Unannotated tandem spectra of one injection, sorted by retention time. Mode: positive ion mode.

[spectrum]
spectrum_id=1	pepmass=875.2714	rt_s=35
m/z (Th)	Rel. Int.
353.093	5
362.097	100
363.103	10
533.153	8
533.656	3

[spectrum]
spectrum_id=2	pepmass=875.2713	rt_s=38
m/z (Th)	Rel. Int.
353.091	4
362.097	100
363.098	12
365.104	7
381.080	3
533.151	11
533.657	5

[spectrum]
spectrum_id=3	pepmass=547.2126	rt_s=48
m/z (Th)	Rel. Int.
144.080	4
146.060	24
147.064	3
159.091	8
188.071	100
189.073	14
205.096	30
206.101	4
365.108	15
366.108	4

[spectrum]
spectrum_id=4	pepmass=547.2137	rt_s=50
m/z (Th)	Rel. Int.
146.059	12
188.070	100
189.075	13
205.096	14
206.099	3
365.102	8

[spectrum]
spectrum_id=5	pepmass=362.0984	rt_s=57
m/z (Th)	Rel. Int.
85.029	83
91.041	52
109.027	25
127.040	27
145.049	100
152.025	30
163.060	71
170.993	37
182.032	25
191.037	82
219.024	31
279.037	46
321.049	27

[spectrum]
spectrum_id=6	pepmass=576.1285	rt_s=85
m/z (Th)	Rel. Int.
105.034	9
192.032	25
210.044	42
218.012	21
228.054	31
236.023	47
254.033	100
255.037	10
272.042	31
327.100	21
328.108	7
345.112	28
371.086	11
397.071	41
398.074	11
415.082	83
416.085	17
453.031	6

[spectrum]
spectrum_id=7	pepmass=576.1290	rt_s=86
m/z (Th)	Rel. Int.
105.034	9
174.022	8
192.034	20
210.043	35
218.012	21
228.054	24
236.023	49
237.027	9
254.034	100
255.038	11
272.044	27
327.100	26
345.114	24
371.091	9
397.071	37
398.070	10
415.082	81
416.085	15

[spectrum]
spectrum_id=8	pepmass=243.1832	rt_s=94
m/z (Th)	Rel. Int.
85.030	16
102.092	8
116.048	10
117.053	5
133.054	19
144.043	16
144.101	6
161.047	38
162.055	100
163.057	20

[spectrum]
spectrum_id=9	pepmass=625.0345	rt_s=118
m/z (Th)	Rel. Int.
393.970	2
455.988	2
475.993	2
477.989	4
540.006	11
558.017	4
622.029	100
623.032	18

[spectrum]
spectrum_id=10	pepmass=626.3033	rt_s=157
m/z (Th)	Rel. Int.
394.975	2
416.974	2
456.991	3
476.997	3
477.992	4
478.994	4
540.008	5
541.007	13
542.012	4
559.018	5
622.031	5
623.032	100
624.034	27

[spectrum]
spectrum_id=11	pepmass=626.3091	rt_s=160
m/z (Th)	Rel. Int.
384.270	4
393.970	3
394.972	3
413.974	2
476.995	3
477.990	4
478.993	5
540.007	3
541.011	13
542.012	3
559.020	5
622.028	8
623.031	100
624.033	30

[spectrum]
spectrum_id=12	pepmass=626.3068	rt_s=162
m/z (Th)	Rel. Int.
351.959	2
384.274	4
393.973	2
394.975	2
456.989	3
476.990	3
477.986	4
478.991	3
540.005	5
541.007	14
542.009	3
559.019	4
622.032	5
623.032	100
624.035	30

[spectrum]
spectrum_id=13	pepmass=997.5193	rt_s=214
m/z (Th)	Rel. Int.
324.158	6
365.106	8
411.189	5
429.241	5
437.237	9
455.219	6
472.234	5
526.288	5
552.275	5
569.294	100
570.296	37
656.326	23
657.324	10
752.382	7
865.467	13
866.473	9
979.513	4
997.515	39

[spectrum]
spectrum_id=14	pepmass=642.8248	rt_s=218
m/z (Th)	Rel. Int.
70.066	4
127.086	4
148.060	3
155.082	15
205.081	7
241.129	2
284.124	3
302.134	100
303.137	17
304.142	2
399.234	2
401.203	4
442.728	2
528.280	5
629.326	3
640.292	3

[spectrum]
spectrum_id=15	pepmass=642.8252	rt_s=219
m/z (Th)	Rel. Int.
70.066	7
86.097	3
127.086	5
148.059	2
155.082	21
205.081	9
241.130	6
269.126	3
284.124	4
286.153	2
302.134	100
303.137	14
399.236	3
401.203	3
511.251	3
528.279	7
629.323	4
640.299	4

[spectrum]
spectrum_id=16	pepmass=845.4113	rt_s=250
m/z (Th)	Rel. Int.
70.066	7
159.092	7
183.149	98
184.152	11
188.070	17
205.097	14
211.144	54
212.147	9
268.166	11
318.181	14
355.199	7
415.234	70
416.238	20
686.825	8
743.364	11
743.865	7
744.367	7
845.410	100

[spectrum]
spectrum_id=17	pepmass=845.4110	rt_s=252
m/z (Th)	Rel. Int.
70.066	10
159.090	7
183.149	100
184.152	14
188.071	18
205.096	19
211.144	63
212.148	12
268.165	12
318.182	23
355.194	7
415.234	73
416.239	18
546.271	6
743.372	9
743.870	10
814.354	6
845.412	75

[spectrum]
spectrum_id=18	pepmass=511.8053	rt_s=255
m/z (Th)	Rel. Int.
70.066	34
72.082	12
86.096	39
136.075	74
185.165	72
233.128	100
235.143	36
239.150	25
261.124	40
262.125	13
263.143	12
275.152	14
360.194	13
402.214	19
405.729	47
406.233	29
434.239	28
437.252	16

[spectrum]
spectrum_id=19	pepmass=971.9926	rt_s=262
m/z (Th)	Rel. Int.
86.096	7
183.150	38
204.087	7
205.098	11
211.142	19
212.104	21
274.090	6
318.177	11
325.186	27
415.233	55
416.237	13
422.239	9
535.328	8
809.397	12
869.939	8
914.949	9
915.449	8
971.986	100

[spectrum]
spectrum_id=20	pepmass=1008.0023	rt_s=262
m/z (Th)	Rel. Int.
183.150	11
211.144	20
212.103	9
318.183	4
325.188	11
415.234	43
416.238	12
422.238	5
507.325	4
535.330	4
546.273	6
845.402	4
845.913	4
905.456	8
905.956	5
950.957	6
951.461	5
1008.002	100

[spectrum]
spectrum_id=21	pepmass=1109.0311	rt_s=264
m/z (Th)	Rel. Int.
183.149	19
184.108	9
211.144	35
212.103	47
316.150	12
318.179	13
415.233	100
416.238	26
422.244	12
527.244	14
546.274	11
737.381	10
845.411	15
950.955	31
951.458	31
951.961	18
952.464	11
1109.031	65

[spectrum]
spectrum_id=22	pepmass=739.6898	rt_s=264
m/z (Th)	Rel. Int.
70.066	9
86.098	12
146.059	11
159.090	16
167.081	9
183.149	36
184.108	13
188.070	100
189.077	15
205.096	37
211.144	20
212.103	47
309.153	8
316.150	12
318.181	11
415.236	20
416.235	9
422.240	8

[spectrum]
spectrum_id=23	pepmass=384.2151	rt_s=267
m/z (Th)	Rel. Int.
86.098	10
98.986	3
104.107	22
105.111	2
124.999	15
127.110	2
184.074	100
185.077	6
201.150	10
258.110	3
366.201	3
384.215	4

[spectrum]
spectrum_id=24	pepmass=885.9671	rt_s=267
m/z (Th)	Rel. Int.
70.066	9
86.097	9
120.080	14
129.101	15
157.133	7
169.095	9
183.149	43
184.149	7
203.139	9
211.143	39
212.147	9
258.107	24
284.123	16
300.191	100
301.195	15
371.195	7
399.266	7
415.235	8

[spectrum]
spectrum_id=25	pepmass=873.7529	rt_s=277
m/z (Th)	Rel. Int.
70.066	13
159.091	17
183.149	56
188.070	75
189.074	12
205.097	48
211.145	39
212.102	22
318.180	23
415.233	100
416.236	27
534.219	20
605.257	28
606.257	11
647.305	13
690.345	22
718.340	56
719.343	25

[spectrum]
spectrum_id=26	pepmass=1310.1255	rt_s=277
m/z (Th)	Rel. Int.
183.149	7
211.144	12
318.181	6
415.234	53
416.237	12
534.219	7
546.276	7
605.256	20
606.258	6
647.308	6
690.347	15
700.331	5
718.341	43
719.344	12
929.436	7
1102.517	6
1103.010	6
1310.125	100

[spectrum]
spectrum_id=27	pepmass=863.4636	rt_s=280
m/z (Th)	Rel. Int.
130.050	6
147.076	17
173.128	6
201.123	7
212.106	6
217.135	4
226.117	7
227.101	7
244.129	100
245.132	16
299.136	5
300.192	11
337.224	9
365.216	10
609.333	7
655.341	5
707.373	5
776.430	5

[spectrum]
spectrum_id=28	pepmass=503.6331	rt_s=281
m/z (Th)	Rel. Int.
86.098	10
136.076	100
137.077	11
147.075	6
193.097	18
249.159	9
250.163	9
253.166	9
334.179	7
371.193	8

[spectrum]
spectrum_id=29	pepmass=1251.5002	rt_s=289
m/z (Th)	Rel. Int.
197.128	50
244.166	26
296.198	57
340.161	34
391.234	27
395.267	36
409.245	40
453.247	27
537.305	41
638.351	100
639.356	28
761.743	34
762.083	31
762.414	31
1142.119	81
1142.620	94
1143.116	68
1143.618	38

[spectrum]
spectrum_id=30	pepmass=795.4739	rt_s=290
m/z (Th)	Rel. Int.
86.097	56
129.101	61
136.076	63
169.133	68
183.150	62
197.127	60
199.107	79
209.092	47
211.145	57
217.133	52
227.104	67
231.170	51
245.128	50
280.165	57
326.170	74
340.162	58
441.307	51
795.474	100

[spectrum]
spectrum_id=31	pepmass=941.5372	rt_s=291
m/z (Th)	Rel. Int.
136.076	70
169.133	19
181.097	41
183.148	16
197.128	20
211.144	15
231.170	19
258.109	16
275.102	17
292.129	100
421.172	73
422.174	16
441.307	26
615.872	14
730.376	20
730.951	22
825.951	15
941.537	79

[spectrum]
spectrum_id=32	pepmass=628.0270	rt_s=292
m/z (Th)	Rel. Int.
72.082	9
86.098	25
136.076	100
137.079	12
169.133	25
181.098	49
183.149	13
197.128	18
211.144	12
231.171	34
258.107	12
275.103	27
292.130	65
293.133	10
421.170	38
422.173	9
510.807	9
625.033	10

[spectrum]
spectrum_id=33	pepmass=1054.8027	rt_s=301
m/z (Th)	Rel. Int.
136.076	71
157.133	48
185.128	39
226.120	35
244.093	50
292.130	38
299.172	63
357.180	32
405.212	33
428.214	100
464.757	34
541.297	32
761.430	32
907.489	51
928.506	55
929.495	32
1042.542	31
1054.801	41

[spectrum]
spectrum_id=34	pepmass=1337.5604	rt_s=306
m/z (Th)	Rel. Int.
169.133	24
197.129	26
211.145	32
231.172	32
441.309	44
693.844	50
694.340	41
730.955	61
731.452	54
798.912	100
799.409	73
799.915	46
806.906	32
807.407	28
1094.665	25
1135.081	28
1151.694	56
1152.698	39

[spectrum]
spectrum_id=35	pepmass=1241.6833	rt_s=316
m/z (Th)	Rel. Int.
136.075	84
441.306	91
649.323	80
730.951	94
734.373	87
734.875	70
807.907	85
808.410	66
864.449	100
864.954	71
920.991	70
921.496	59
1131.073	84
1131.576	85
1132.077	66
1151.693	96
1152.694	62
1241.684	57

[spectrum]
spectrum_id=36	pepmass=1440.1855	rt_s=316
m/z (Th)	Rel. Int.
136.075	31
159.092	31
183.149	21
211.145	26
212.103	12
313.151	17
415.235	100
416.237	24
471.234	11
499.230	15
534.224	14
662.292	18
825.356	16
924.421	15
947.452	11
950.958	22
951.462	21
951.958	14

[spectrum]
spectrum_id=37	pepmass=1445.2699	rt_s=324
m/z (Th)	Rel. Int.
217.134	47
226.156	46
231.170	45
233.095	46
245.129	43
261.090	39
441.307	67
615.874	41
673.339	34
714.385	34
730.952	99
731.453	100
731.955	44
893.427	38
1094.673	55
1151.692	86
1152.695	60
1218.587	39

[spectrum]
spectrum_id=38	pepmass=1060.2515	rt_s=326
m/z (Th)	Rel. Int.
86.098	55
120.082	50
136.076	100
169.133	56
183.151	36
197.128	60
211.145	42
231.169	64
292.130	40
310.213	51
395.229	31
421.170	41
441.307	64
462.225	43
616.369	31
730.954	42
731.452	42
858.922	44

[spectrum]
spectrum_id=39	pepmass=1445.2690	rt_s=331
m/z (Th)	Rel. Int.
136.075	28
169.133	36
183.151	32
197.128	35
217.134	53
226.154	59
231.171	38
233.096	30
245.129	36
261.089	34
441.308	53
615.872	37
730.954	100
731.454	64
1094.675	33
1151.696	83
1152.700	36
1218.581	29

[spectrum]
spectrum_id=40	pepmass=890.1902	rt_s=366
m/z (Th)	Rel. Int.
70.067	5
129.103	5
136.076	7
217.131	6
269.173	100
270.175	11
644.010	73
645.018	12

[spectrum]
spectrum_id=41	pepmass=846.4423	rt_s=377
m/z (Th)	Rel. Int.
119.085	13
133.065	3
135.082	7
147.064	3
281.138	6
365.108	3
415.214	18
416.214	3
437.194	100
438.193	6

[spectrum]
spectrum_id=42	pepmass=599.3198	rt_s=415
m/z (Th)	Rel. Int.
98.986	5
155.010	13
339.290	100
340.292	18

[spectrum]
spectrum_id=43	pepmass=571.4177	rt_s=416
m/z (Th)	Rel. Int.
104.107	10
184.072	42
297.204	100
298.206	24
449.193	7

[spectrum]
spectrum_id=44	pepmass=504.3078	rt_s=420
m/z (Th)	Rel. Int.
95.086	5
104.105	14
120.967	33
121.103	9
135.115	5
164.009	34
184.072	31
195.001	7
265.251	6
339.289	100
340.293	26
361.271	8
363.291	8
459.249	38
460.253	7
475.214	7
502.290	14

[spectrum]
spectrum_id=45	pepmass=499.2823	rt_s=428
m/z (Th)	Rel. Int.
120.966	11
176.990	7
184.073	29
195.001	18
326.955	4
339.286	39
340.291	6
379.282	4
441.239	15
459.247	100
460.251	18
475.210	13
476.213	4

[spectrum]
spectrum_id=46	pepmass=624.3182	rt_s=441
m/z (Th)	Rel. Int.
393.970	2
475.994	2
477.989	4
540.005	11
558.015	4
622.029	100

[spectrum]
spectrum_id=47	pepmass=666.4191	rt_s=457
m/z (Th)	Rel. Int.
89.062	2
133.083	2
166.088	2
184.073	10
221.138	2
333.187	2
487.283	2
663.416	2
663.463	2
664.476	2
666.416	100

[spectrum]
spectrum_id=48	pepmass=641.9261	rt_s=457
m/z (Th)	Rel. Int.
89.059	37
133.086	100
144.075	59
166.090	80
177.113	67
221.140	28
243.127	30
289.164	47
325.233	32
333.191	40
339.214	48
377.218	41
463.241	28

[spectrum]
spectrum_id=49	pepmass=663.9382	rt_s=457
m/z (Th)	Rel. Int.
133.084	28
144.078	19
184.075	100
487.277	77
488.280	21
546.353	56

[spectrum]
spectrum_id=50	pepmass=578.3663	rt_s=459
m/z (Th)	Rel. Int.
89.064	1
133.087	3
144.079	2
166.091	2
177.107	1
289.160	2
333.181	1
375.202	1
377.217	2
419.225	1
569.312	1
575.356	2
575.849	1
576.362	1
578.363	100

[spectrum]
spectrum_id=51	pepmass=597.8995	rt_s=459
m/z (Th)	Rel. Int.
133.086	100
177.114	90
333.186	90
596.388	63

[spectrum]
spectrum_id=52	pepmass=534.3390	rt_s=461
m/z (Th)	Rel. Int.
89.058	6
133.085	4
177.113	7
231.089	4
333.186	5
377.213	4
531.388	5
534.337	100

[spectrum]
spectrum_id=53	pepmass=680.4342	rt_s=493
m/z (Th)	Rel. Int.
184.074	11
185.073	4
333.284	5
680.432	100

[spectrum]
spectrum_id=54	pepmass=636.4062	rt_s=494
m/z (Th)	Rel. Int.
133.084	2
144.077	4
166.091	1
184.073	5
377.216	1
636.407	100

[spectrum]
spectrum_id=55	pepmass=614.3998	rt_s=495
m/z (Th)	Rel. Int.
89.060	3
133.086	2
146.982	2
184.073	3
333.189	2
367.247	1
614.393	100

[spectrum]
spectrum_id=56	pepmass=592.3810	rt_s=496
m/z (Th)	Rel. Int.
86.096	2
89.060	2
125.001	2
133.087	3
177.114	2
184.072	45
185.078	3
367.255	2
377.211	3
589.398	1
592.379	100

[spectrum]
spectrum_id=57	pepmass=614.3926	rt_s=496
m/z (Th)	Rel. Int.
184.074	8
367.249	7
614.391	100

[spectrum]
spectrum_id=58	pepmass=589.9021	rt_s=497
m/z (Th)	Rel. Int.
133.085	21
184.073	100
587.546	83

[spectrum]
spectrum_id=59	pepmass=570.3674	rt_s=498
m/z (Th)	Rel. Int.
570.367	100

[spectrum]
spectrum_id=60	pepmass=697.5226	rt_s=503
m/z (Th)	Rel. Int.
353.266	41
354.269	11
367.245	100
368.247	23

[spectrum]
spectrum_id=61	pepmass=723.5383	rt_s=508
m/z (Th)	Rel. Int.
353.268	7
365.104	10
365.268	29
366.273	6
379.283	15
393.261	98
394.266	25
395.301	4
637.353	4
721.506	100

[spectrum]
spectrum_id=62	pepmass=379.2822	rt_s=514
m/z (Th)	Rel. Int.
184.073	5
322.216	4
339.218	11
340.228	8
379.282	100

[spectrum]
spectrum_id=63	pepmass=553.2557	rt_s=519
m/z (Th)	Rel. Int.
339.215	6
551.363	5
553.256	100

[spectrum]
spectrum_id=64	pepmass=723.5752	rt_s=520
m/z (Th)	Rel. Int.
184.072	6
365.105	3
365.144	3
367.283	65
368.286	14
379.282	100
380.285	38
381.261	12
381.295	4

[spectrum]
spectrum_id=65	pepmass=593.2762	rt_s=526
m/z (Th)	Rel. Int.
184.076	5
460.208	3
533.262	9
534.268	5
593.276	100

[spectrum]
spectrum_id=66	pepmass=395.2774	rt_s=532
m/z (Th)	Rel. Int.
117.091	3
145.017	3
145.085	5
148.963	5
173.116	11
183.175	3
184.987	4
189.003	3
195.095	3
201.184	4
257.210	19
327.166	5
395.277	100

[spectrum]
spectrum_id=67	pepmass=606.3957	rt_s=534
m/z (Th)	Rel. Int.
231.086	3
395.276	3
603.445	3
606.394	100

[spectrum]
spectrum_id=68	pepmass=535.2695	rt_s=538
m/z (Th)	Rel. Int.
435.245	3
447.231	4
507.274	11
508.270	4
509.290	7
533.338	4
535.269	100

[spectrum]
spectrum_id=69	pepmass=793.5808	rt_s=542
m/z (Th)	Rel. Int.
168.069	2
184.074	11
395.278	28
396.281	8
421.293	100
422.297	31
423.300	4
605.549	6
606.554	2
612.571	2
736.559	2

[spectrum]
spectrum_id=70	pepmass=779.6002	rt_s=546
m/z (Th)	Rel. Int.
184.072	8
365.108	2
381.298	14
382.298	4
421.293	100
422.296	29
423.299	5

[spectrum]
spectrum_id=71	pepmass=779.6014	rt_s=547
m/z (Th)	Rel. Int.
125.002	4
184.074	36
185.079	4
381.293	14
382.299	7
409.295	5
421.294	100
422.298	29
423.301	5

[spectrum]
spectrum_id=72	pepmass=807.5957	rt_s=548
m/z (Th)	Rel. Int.
146.980	3
184.073	10
185.078	3
365.104	2
409.293	73
410.297	20
421.291	100
422.295	23
423.300	2
750.572	3

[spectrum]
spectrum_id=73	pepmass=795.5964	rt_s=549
m/z (Th)	Rel. Int.
138.055	5
168.065	6
184.074	45
366.133	3
409.292	100
410.296	25
411.303	4
421.286	6
522.530	3
612.564	3
613.579	4
737.557	5

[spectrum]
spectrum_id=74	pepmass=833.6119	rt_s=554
m/z (Th)	Rel. Int.
184.072	11
185.072	3
409.292	23
410.297	4
447.308	100
448.313	27
449.317	4
645.574	3
751.080	2

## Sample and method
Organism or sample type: Bos taurus (cow) with fermenting bacteria
MS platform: maXis
Preparation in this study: Ethanol-water extraction (FoodOmics protocol); C18 reverse-phase UHPLC, Bruker maXis Impact HD, ESI positive, MS and MS/MS; sulfadimethoxine internal standard.
Brand: homemade (Horizon milk + Voskos yogurt)
Extract: ethanol-water (19:1)
Method: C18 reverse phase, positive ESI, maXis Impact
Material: milk with yogurt culture
Title: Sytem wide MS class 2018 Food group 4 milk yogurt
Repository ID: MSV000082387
